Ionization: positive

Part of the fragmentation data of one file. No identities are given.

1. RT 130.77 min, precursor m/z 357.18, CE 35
idx,mass/charge,RA
1,114.92,12
2,133.05,6
3,185.59,5
4,214.06,8
5,225.37,5
6,241.07,7
7,245.08,11
8,246.89,5
9,265.20,6
10,267.11,13
11,269.02,27
12,270.01,13
13,270.95,12
14,283.85,5
15,284.79,12
16,285.96,25
17,286.91,100
18,292.94,4
19,297.05,31
20,313.03,14
21,314.24,6
22,314.87,11
23,316.03,47
24,328.98,15
25,330.79,5
26,331.70,6
27,333.72,21
28,334.86,12
29,338.96,44
30,341.12,6
31,345.49,8
32,346.92,7
33,348.07,12
34,352.22,7
35,354.66,6
36,356.85,92

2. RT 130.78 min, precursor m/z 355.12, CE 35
idx,mass/charge,RA
1,264.94,4
2,267.03,28
3,268.83,9
4,280.81,3
5,282.74,5
6,284.88,100
7,295.14,3
8,310.82,10
9,312.88,2
10,314.06,8
11,327.01,5
12,328.73,4
13,331.86,16
14,336.95,11
15,339.11,4
16,344.68,6
17,354.88,21

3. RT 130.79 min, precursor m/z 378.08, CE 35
idx,mass/charge,RA
1,233.99,9
2,245.96,10
3,247.34,8
4,247.99,15
5,257.64,7
6,260.99,11
7,262.15,10
8,265.77,20
9,272.10,28
10,287.89,17
11,289.08,8
12,289.88,14
13,291.89,9
14,301.99,11
15,303.62,11
16,304.66,6
17,305.80,14
18,306.82,10
19,309.85,6
20,317.31,9
21,318.14,21
22,319.51,13
23,321.88,100
24,322.82,11
25,333.12,23
26,334.02,76
27,335.29,10
28,336.17,6
29,337.05,18
30,339.85,9
31,351.04,8
32,354.95,19
33,359.25,12
34,360.19,21
35,365.80,8
36,368.19,13

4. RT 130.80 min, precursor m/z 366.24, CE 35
idx,mass/charge,RA
1,185.83,7
2,232.18,9
3,235.83,8
4,243.98,8
5,248.05,7
6,249.98,10
7,275.91,35
8,277.96,11
9,288.00,7
10,289.15,8
11,289.84,13
12,291.80,40
13,292.96,13
14,294.03,16
15,294.97,13
16,297.07,7
17,303.03,7
18,304.35,9
19,305.86,15
20,307.07,10
21,308.22,16
22,309.47,7
23,321.82,45
24,322.88,16
25,323.95,11
26,324.98,21
27,337.83,16
28,338.93,11
29,340.24,19
30,342.72,29
31,347.97,100
32,349.24,12
33,355.89,8
34,357.06,20
35,360.79,7
36,365.86,57

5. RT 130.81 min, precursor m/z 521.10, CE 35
idx,mass/charge,RA
1,280.96,34
2,282.01,26
3,283.04,17
4,298.72,68
5,299.74,55
6,300.81,35
7,415.31,2
8,416.11,5
9,444.96,2
10,479.87,3
11,502.81,7
12,504.04,100
13,505.01,54
14,511.75,3

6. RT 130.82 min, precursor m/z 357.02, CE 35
idx,mass/charge,RA
1,214.08,6
2,241.04,6
3,249.15,10
4,265.14,7
5,267.05,7
6,268.39,12
7,269.06,24
8,270.87,15
9,277.08,5
10,282.12,5
11,284.25,7
12,285.04,31
13,285.88,19
14,287.01,100
15,295.36,8
16,296.37,9
17,297.12,19
18,298.20,6
19,312.95,11
20,314.04,11
21,315.04,11
22,315.88,14
23,328.92,9
24,329.55,7
25,333.18,13
26,333.85,18
27,338.74,39
28,340.04,6
29,341.05,7
30,342.14,8
31,343.08,5
32,344.45,8
33,350.47,5
34,351.51,8
35,354.43,8
36,356.83,80

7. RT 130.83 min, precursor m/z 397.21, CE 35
idx,mass/charge,RA
1,277.02,8
2,278.93,22
3,291.05,8
4,306.91,14
5,310.24,48
6,318.95,25
7,320.81,88
8,322.92,65
9,326.70,8
10,328.17,7
11,335.01,7
12,337.18,8
13,338.13,7
14,339.54,20
15,340.77,79
16,350.60,12
17,352.90,20
18,353.89,16
19,354.85,26
20,356.00,100
21,368.77,9
22,370.73,11
23,371.94,9
24,373.28,26
25,374.08,74
26,378.91,44
27,379.54,11
28,380.20,11
29,382.02,27
30,382.65,10
31,384.10,8
32,385.31,8
33,388.24,9
34,389.58,9
35,390.75,10
36,397.15,49

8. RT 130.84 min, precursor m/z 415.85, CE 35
idx,mass/charge,RA
1,118.90,16
2,261.96,12
3,267.39,12
4,270.97,12
5,286.93,20
6,294.96,14
7,297.05,15
8,300.06,19
9,301.85,14
10,303.93,18
11,326.95,78
12,328.12,27
13,340.21,18
14,341.05,13
15,343.01,46
16,344.09,24
17,344.92,100
18,345.85,29
19,351.07,20
20,355.05,23
21,358.25,19
22,371.27,18
23,372.06,21
24,372.98,31
25,374.40,12
26,375.03,31
27,377.27,12
28,391.86,17
29,392.59,15
30,393.25,12
31,395.25,12
32,397.05,23
33,397.93,37
34,404.20,16
35,413.81,13
36,415.64,18

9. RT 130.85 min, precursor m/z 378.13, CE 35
idx,mass/charge,RA
1,233.51,7
2,245.84,14
3,247.86,14
4,253.99,8
5,261.00,8
6,262.13,13
7,266.07,25
8,272.03,15
9,287.97,7
10,289.13,10
11,290.11,9
12,293.23,7
13,302.15,10
14,304.16,13
15,305.10,14
16,305.96,21
17,314.06,8
18,318.04,12
19,319.14,18
20,320.25,14
21,321.40,13
22,322.05,100
23,322.85,9
24,333.08,36
25,334.00,72
26,334.84,18
27,335.98,13
28,336.97,20
29,349.78,17
30,350.72,10
31,354.72,26
32,358.99,10
33,360.46,39
34,366.11,10
35,367.94,13
36,377.78,43

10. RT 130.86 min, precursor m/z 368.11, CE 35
idx,mass/charge,RA
1,148.95,32
2,176.92,44
3,221.81,12
4,233.95,7
5,245.91,6
6,249.85,20
7,276.12,7
8,277.90,36
9,280.01,12
10,289.94,7
11,293.77,27
12,296.04,8
13,296.95,7
14,297.78,11
15,298.77,7
16,301.74,8
17,306.73,11
18,307.97,15
19,309.09,8
20,309.96,8
21,311.92,17
22,315.85,6
23,323.14,7
24,323.92,20
25,325.07,20
26,325.89,11
27,326.94,53
28,339.32,11
29,340.09,7
30,342.67,7
31,344.64,85
32,346.10,8
33,349.99,100
34,358.76,13
35,359.81,6
36,367.74,39

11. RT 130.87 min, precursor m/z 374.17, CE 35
idx,mass/charge,RA
1,213.86,5
2,215.91,6
3,233.90,5
4,245.04,5
5,246.06,8
6,247.00,7
7,256.01,7
8,258.16,15
9,260.05,8
10,261.07,9
11,263.96,5
12,268.02,8
13,283.69,7
14,285.98,14
15,287.89,5
16,299.96,11
17,301.02,14
18,301.76,43
19,302.82,5
20,303.82,11
21,313.91,24
22,316.11,11
23,317.53,9
24,318.37,10
25,329.88,30
26,331.04,10
27,331.95,19
28,332.92,37
29,345.86,8
30,347.09,4
31,350.04,21
32,350.84,100
33,356.03,30
34,358.05,33
35,362.37,5
36,374.18,14

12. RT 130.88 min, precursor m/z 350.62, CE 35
idx,mass/charge,RA
1,187.80,14
2,191.93,16
3,232.85,40
4,233.99,14
5,246.00,15
6,260.07,28
7,262.01,31
8,264.02,15
9,273.01,18
10,273.64,25
11,274.81,34
12,275.88,27
13,276.98,13
14,277.93,22
15,278.97,30
16,280.91,26
17,287.94,16
18,289.98,67
19,291.10,21
20,292.14,28
21,293.05,19
22,294.02,15
23,305.08,14
24,305.99,79
25,306.88,35
26,307.71,39
27,308.93,88
28,310.01,17
29,321.90,42
30,322.89,15
31,326.18,34
32,326.82,100
33,328.02,33
34,332.00,70
35,332.89,19
36,350.88,25

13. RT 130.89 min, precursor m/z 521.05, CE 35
idx,mass/charge,RA
1,221.16,2
2,238.77,3
3,281.08,34
4,282.11,38
5,283.06,13
6,298.15,11
7,298.90,64
8,299.76,59
9,300.89,16
10,416.19,6
11,417.11,2
12,479.78,3
13,503.29,10
14,504.01,100
15,505.10,40
16,508.94,2
17,512.37,2

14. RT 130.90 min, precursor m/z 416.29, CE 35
idx,mass/charge,RA
1,287.83,10
2,299.55,19
3,310.32,9
4,325.81,8
5,328.03,24
6,333.24,8
7,340.32,14
8,341.85,18
9,343.11,11
10,343.98,11
11,344.82,7
12,345.91,30
13,347.98,8
14,352.11,14
15,356.03,19
16,356.99,14
17,357.99,16
18,359.09,9
19,360.10,11
20,361.90,7
21,371.79,31
22,372.90,23
23,373.88,12
24,374.90,50
25,375.97,12
26,387.94,16
27,389.84,9
28,390.79,22
29,392.16,10
30,392.93,100
31,395.96,10
32,397.65,36
33,398.42,11
34,400.44,12
35,406.87,16
36,415.93,48

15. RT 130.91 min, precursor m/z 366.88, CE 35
idx,mass/charge,RA
1,172.51,15
2,181.96,15
3,240.01,15
4,245.00,28
5,246.82,18
6,250.10,16
7,254.91,17
8,261.00,16
9,276.95,28
10,278.85,18
11,279.94,25
12,289.71,21
13,292.15,18
14,293.26,28
15,293.97,22
16,295.14,59
17,302.87,18
18,304.14,21
19,304.85,23
20,306.26,28
21,306.87,25
22,308.38,23
23,310.68,35
24,322.02,79
25,323.05,55
26,324.92,31
27,325.77,38
28,338.85,76
29,340.90,21
30,342.85,35
31,343.83,83
32,348.09,71
33,348.96,70
34,351.12,26
35,356.72,16
36,366.98,100

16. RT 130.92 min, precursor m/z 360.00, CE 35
idx,mass/charge,RA
1,187.90,9
2,216.00,10
3,218.08,6
4,220.14,6
5,227.97,10
6,232.32,6
7,233.97,10
8,239.50,12
9,241.88,14
10,243.34,13
11,244.02,33
12,262.00,13
13,269.97,15
14,271.37,12
15,272.12,6
16,283.99,23
17,285.82,33
18,286.96,7
19,287.97,36
20,289.34,16
21,290.17,7
22,298.97,9
23,300.01,53
24,301.88,16
25,303.93,29
26,315.85,50
27,316.96,16
28,317.98,18
29,318.98,36
30,332.01,12
31,334.24,10
32,336.78,100
33,341.33,13
34,342.06,43
35,347.96,12
36,359.70,39

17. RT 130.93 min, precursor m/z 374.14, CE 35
idx,mass/charge,RA
1,188.00,4
2,233.96,6
3,245.96,12
4,253.43,5
5,257.86,13
6,260.08,5
7,262.06,5
8,268.05,7
9,282.14,8
10,283.91,10
11,285.94,12
12,298.05,11
13,300.03,18
14,301.28,11
15,302.07,29
16,303.93,13
17,314.06,23
18,315.35,9
19,316.33,8
20,317.31,7
21,318.28,8
22,329.90,30
23,331.97,14
24,332.99,51
25,349.66,7
26,350.82,100
27,355.79,31
28,357.20,7
29,358.09,38
30,362.68,4
31,364.80,5
32,367.16,4
33,368.49,7
34,370.36,6
35,372.08,5
36,373.77,42

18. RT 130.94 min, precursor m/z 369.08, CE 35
idx,mass/charge,RA
1,148.86,13
2,175.06,9
3,212.16,8
4,242.96,13
5,262.95,10
6,278.83,11
7,280.31,11
8,281.12,17
9,282.16,24
10,293.06,10
11,295.01,29
12,296.23,15
13,297.07,12
14,298.84,42
15,307.04,8
16,308.18,11
17,309.06,14
18,310.11,10
19,310.87,9
20,313.04,13
21,324.84,31
22,325.70,8
23,327.12,81
24,328.09,61
25,340.94,31
26,342.78,17
27,343.51,14
28,344.75,28
29,345.86,95
30,350.86,68
31,358.64,17
32,359.58,11
33,363.22,11
34,363.98,10
35,366.73,18
36,368.78,100

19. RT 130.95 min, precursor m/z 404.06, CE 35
idx,mass/charge,RA
1,241.16,16
2,244.48,19
3,247.75,42
4,258.42,14
5,259.70,16
6,269.91,27
7,274.16,25
8,275.10,35
9,275.97,39
10,287.05,26
11,314.23,53
12,315.13,36
13,316.13,15
14,328.05,26
15,329.08,14
16,330.10,43
17,330.96,32
18,332.03,75
19,332.77,23
20,333.89,18
21,340.00,20
22,343.32,20
23,344.18,17
24,345.46,17
25,346.25,15
26,359.17,21
27,360.34,32
28,361.23,47
29,362.13,47
30,363.00,60
31,375.68,39
32,377.77,20
33,379.82,24
34,380.72,80
35,385.95,100
36,392.40,15

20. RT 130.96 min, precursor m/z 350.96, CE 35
idx,mass/charge,RA
1,187.80,9
2,223.41,9
3,232.89,12
4,233.96,16
5,234.79,9
6,246.91,14
7,261.09,13
8,263.07,13
9,263.92,15
10,272.92,33
11,275.09,47
12,276.16,17
13,276.96,30
14,278.68,18
15,287.94,13
16,289.90,14
17,290.99,18
18,293.23,15
19,294.27,9
20,306.02,23
21,306.89,50
22,308.02,27
23,308.98,12
24,309.87,28
25,322.03,12
26,322.95,50
27,323.90,10
28,324.81,20
29,325.72,11
30,327.03,29
31,327.91,100
32,332.16,19
33,333.11,57
34,341.82,11
35,348.37,20
36,351.12,60

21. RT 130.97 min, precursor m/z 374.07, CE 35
idx,mass/charge,RA
1,216.13,4
2,233.97,5
3,243.03,4
4,256.13,6
5,260.89,8
6,263.62,4
7,281.96,5
8,285.89,5
9,288.87,5
10,293.82,4
11,298.13,7
12,299.94,8
13,301.92,24
14,303.62,7
15,309.69,10
16,313.09,6
17,314.11,13
18,315.40,7
19,316.07,12
20,318.06,12
21,329.06,8
22,330.09,26
23,331.28,7
24,332.07,15
25,332.98,32
26,345.84,12
27,346.75,9
28,349.19,4
29,350.81,100
30,355.92,28
31,357.06,5
32,358.08,19
33,361.74,6
34,364.18,12
35,368.72,5
36,373.83,42

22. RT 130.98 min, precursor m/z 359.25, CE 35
idx,mass/charge,RA
1,221.04,6
2,229.08,5
3,231.20,7
4,233.07,5
5,248.80,5
6,255.06,8
7,265.00,6
8,267.29,5
9,270.03,5
10,271.11,16
11,282.81,8
12,283.74,6
13,284.96,19
14,285.80,13
15,286.94,13
16,288.11,11
17,289.03,17
18,296.97,5
19,298.95,100
20,300.73,8
21,302.97,9
22,305.94,5
23,314.74,23
24,315.78,12
25,316.74,15
26,317.84,33
27,330.84,11
28,333.25,8
29,335.65,61
30,338.52,13
31,341.00,39
32,342.04,10
33,347.09,8
34,350.11,10
35,353.27,23
36,359.48,7

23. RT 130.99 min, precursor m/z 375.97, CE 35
idx,mass/charge,RA
1,217.04,19
2,244.22,20
3,244.94,20
4,246.04,18
5,246.84,19
6,257.08,21
7,262.87,29
8,270.05,15
9,285.96,17
10,287.05,21
11,288.06,39
12,302.12,21
13,302.97,18
14,304.06,73
15,304.99,23
16,311.88,31
17,315.12,18
18,316.11,45
19,318.14,39
20,319.15,26
21,330.92,20
22,331.90,100
23,333.02,28
24,333.99,41
25,335.01,48
26,347.96,70
27,349.91,25
28,351.82,27
29,352.72,91
30,357.41,76
31,358.09,69
32,359.02,17
33,361.50,25
34,364.02,18
35,365.97,19
36,376.05,29

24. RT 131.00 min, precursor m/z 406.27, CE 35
idx,mass/charge,RA
1,261.92,11
2,279.86,12
3,288.06,19
4,290.24,15
5,314.17,13
6,315.74,48
7,316.89,95
8,318.17,16
9,322.71,11
10,330.21,13
11,332.06,13
12,333.54,37
13,334.69,53
14,344.90,22
15,346.06,100
16,347.18,16
17,348.21,30
18,348.89,13
19,349.99,18
20,350.97,14
21,360.86,12
22,362.02,39
23,363.06,16
24,363.98,37
25,365.02,57
26,377.77,37
27,378.99,12
28,379.85,11
29,382.44,32
30,383.11,17
31,383.98,11
32,388.05,82
33,394.23,14
34,396.65,12
35,397.41,11
36,403.06,23

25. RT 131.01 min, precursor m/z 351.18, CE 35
idx,mass/charge,RA
1,232.81,10
2,236.55,9
3,245.98,7
4,247.02,10
5,260.81,11
6,263.03,8
7,263.83,10
8,273.01,14
9,274.17,6
10,274.86,38
11,276.81,22
12,278.94,13
13,280.96,6
14,289.32,10
15,290.96,14
16,292.99,9
17,306.74,46
18,307.81,16
19,308.73,13
20,310.04,50
21,312.89,6
22,322.81,49
23,324.20,13
24,325.13,14
25,326.58,6
26,327.78,100
27,330.68,11
28,333.01,42
29,335.71,7
30,338.60,15
31,339.76,7
32,340.84,6
33,341.56,7
34,345.67,14
35,348.71,8
36,350.86,55

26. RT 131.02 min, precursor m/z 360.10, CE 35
idx,mass/charge,RA
1,206.03,6
2,224.00,6
3,231.90,11
4,244.04,41
5,261.93,9
6,267.90,6
7,270.01,16
8,271.06,6
9,272.08,9
10,283.98,12
11,285.73,27
12,287.09,15
13,287.90,20
14,289.02,10
15,290.08,8
16,298.43,14
17,300.07,35
18,301.09,7
19,302.09,24
20,303.18,6
21,304.19,14
22,314.98,10
23,315.99,50
24,317.13,16
25,317.88,11
26,318.92,22
27,333.85,15
28,336.74,100
29,339.52,7
30,342.04,35
31,342.88,7
32,346.89,6
33,348.12,8
34,350.29,9
35,351.07,6
36,359.91,34

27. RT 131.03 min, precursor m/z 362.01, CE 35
idx,mass/charge,RA
1,172.01,8
2,203.75,13
3,215.97,9
4,217.82,9
5,222.04,8
6,243.82,10
7,244.91,23
8,246.04,24
9,262.52,8
10,263.95,8
11,271.80,14
12,273.87,11
13,278.09,8
14,286.07,10
15,288.07,47
16,289.03,17
17,289.98,35
18,291.73,9
19,302.05,36
20,303.98,44
21,305.16,14
22,317.05,36
23,318.00,100
24,318.86,22
25,319.95,40
26,320.81,30
27,333.61,31
28,335.10,21
29,335.88,8
30,338.59,46
31,343.19,10
32,344.08,45
33,350.29,8
34,355.84,8
35,358.07,10
36,361.73,50

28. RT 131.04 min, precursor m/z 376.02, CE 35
idx,mass/charge,RA
1,244.01,15
2,247.87,14
3,259.60,17
4,262.82,25
5,285.97,14
6,287.95,42
7,290.57,17
8,302.04,25
9,303.21,12
10,304.08,35
11,304.79,13
12,306.01,10
13,312.08,22
14,314.21,12
15,315.22,13
16,316.12,31
17,317.33,11
18,318.22,18
19,319.50,12
20,320.13,16
21,329.96,11
22,330.94,27
23,331.90,97
24,332.85,22
25,333.84,24
26,334.89,39
27,347.96,42
28,349.72,14
29,350.50,15
30,351.78,12
31,352.78,74
32,357.85,100
33,359.04,11
34,366.56,14
35,369.33,21
36,375.78,70

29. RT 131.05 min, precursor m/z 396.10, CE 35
idx,mass/charge,RA
1,149.00,11
2,176.91,5
3,222.06,2
4,240.00,4
5,270.13,2
6,276.16,2
7,277.96,62
8,306.02,8
9,307.65,5
10,321.87,88
11,323.09,4
12,323.90,2
13,325.83,3
14,326.95,3
15,332.14,3
16,336.17,4
17,339.88,100
18,351.64,4
19,352.36,2
20,353.55,4
21,354.34,17
22,354.98,22
23,367.83,6
24,368.83,4
25,369.66,3
26,370.37,4
27,371.62,2
28,372.33,3
29,372.97,14
30,374.21,2
31,377.98,10
32,384.67,3
33,386.85,4
34,390.18,2
35,393.71,3
36,395.75,13

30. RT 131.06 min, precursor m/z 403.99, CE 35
idx,mass/charge,RA
1,245.90,15
2,247.14,15
3,248.01,39
4,249.74,16
5,269.63,22
6,275.09,30
7,276.03,24
8,287.08,14
9,288.14,26
10,290.00,23
11,313.83,41
12,314.97,41
13,329.26,16
14,330.03,44
15,330.97,53
16,332.10,55
17,343.35,23
18,344.14,47
19,346.19,14
20,347.86,15
21,358.12,23
22,358.91,18
23,359.98,28
24,361.02,21
25,362.00,33
26,362.86,43
27,375.27,17
28,375.94,27
29,377.84,14
30,378.89,20
31,379.85,34
32,380.70,54
33,385.00,49
34,386.06,100
35,395.01,23
36,403.72,51
